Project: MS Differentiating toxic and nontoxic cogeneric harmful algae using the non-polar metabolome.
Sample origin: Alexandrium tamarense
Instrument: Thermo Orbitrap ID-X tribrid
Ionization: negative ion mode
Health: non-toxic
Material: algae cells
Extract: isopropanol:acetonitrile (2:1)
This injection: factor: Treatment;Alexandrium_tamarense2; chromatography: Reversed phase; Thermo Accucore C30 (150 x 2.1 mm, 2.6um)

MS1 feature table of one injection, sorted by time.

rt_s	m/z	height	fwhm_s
86	293.213	5.7e5	8
86	325.238	4.1e5	14
86	509.277	2.9e5	8
86	1127.724	2.8e5	5
86	391.216	2.8e5	8
86	1081.718	1.1e5	7
86	624.271	2.7e5	8
86	645.343	2.6e5	7
86	821.452	2.0e5	6
86	200.859	1.6e5	17
86	395.280	1.2e5	19
87	309.207	2.5e5	9
87	635.214	1.5e5	6
87	317.212	1.4e5	10
87	455.302	1.1e5	22
87	558.328	1.1e5	9
89	321.174	2.0e5	7
89	589.143	1.4e5	13
89	612.953	4.2e5	11
89	477.323	1.4e5	9
90	309.174	3.6e5	8
90	478.272	2.0e5	8
90	275.202	1.3e5	9
90	475.167	1.1e5	14
91	721.365	1.4e5	8
91	580.349	6.5e5	8
91	289.181	3.6e5	8
92	420.229	2.6e5	8
92	536.233	1.4e5	6
92	583.038	1.1e5	12
92	376.249	1.1e5	4
92	511.292	2.5e5	8
92	556.349	2.2e5	7
92	671.349	2.1e5	8
92	422.255	2.0e5	6
92	543.186	1.5e5	9
92	589.174	1.2e5	9
92	429.192	1.1e5	3
93	823.467	3.6e5	7
93	1018.632	1.9e5	6
93	574.286	1.9e5	7
93	490.243	1.2e5	6
93	391.234	1.1e5	6
94	409.296	1.9e5	14
94	446.313	2.5e5	7
94	413.270	1.1e5	6
95	383.280	5.8e5	10
95	1025.479	1.4e5	9
95	772.504	1.1e5	7
95	481.258	1.3e5	8
95	487.020	1.2e5	35
96	399.275	1.6e5	9
96	869.418	1.4e5	12
96	574.320	1.3e5	6
96	359.222	2.0e5	17
96	463.217	1.5e5	9
96	342.215	1.2e5	11
97	353.200	1.9e5	8
97	291.008	1.3e5	33
97	881.418	1.3e5	10
97	295.228	1.3e5	8
97	423.007	1.2e5	19
97	192.989	1.1e5	71
98	341.212	3.9e5	11
98	293.213	1.9e5	8
98	629.257	1.7e5	6
99	326.187	5.4e5	3
99	259.002	1.5e5	31
99	883.434	1.0e5	7
100	249.150	1.4e5	7
100	441.323	1.6e5	27
101	435.312	2.9e5	5
101	397.227	1.5e5	3
101	397.238	1.5e5	6
101	1021.502	1.1e5	18
102	573.283	1.6e5	7
102	323.013	1.4e5	27
102	371.280	1.3e5	10
102	578.248	1.2e5	5
102	411.254	1.1e5	6
102	674.352	4.3e5	8
102	546.345	4.2e5	7
102	771.381	1.3e5	7
102	427.307	1.2e5	27
103	562.253	4.8e5	7
103	651.300	4.8e5	7
103	357.207	1.9e5	6
103	1144.680	1.7e5	4
103	683.401	1.3e5	4
104	596.336	3.5e5	8
104	886.551	2.8e5	4
104	397.296	2.4e5	12
104	720.344	1.5e5	8
104	173.435	1.4e5	8
104	425.291	1.3e5	37
104	863.426	1.7e5	13
104	365.269	1.3e5	7
105	339.199	2.9e5	6
105	439.307	1.3e5	21
105	339.254	2.7e5	10
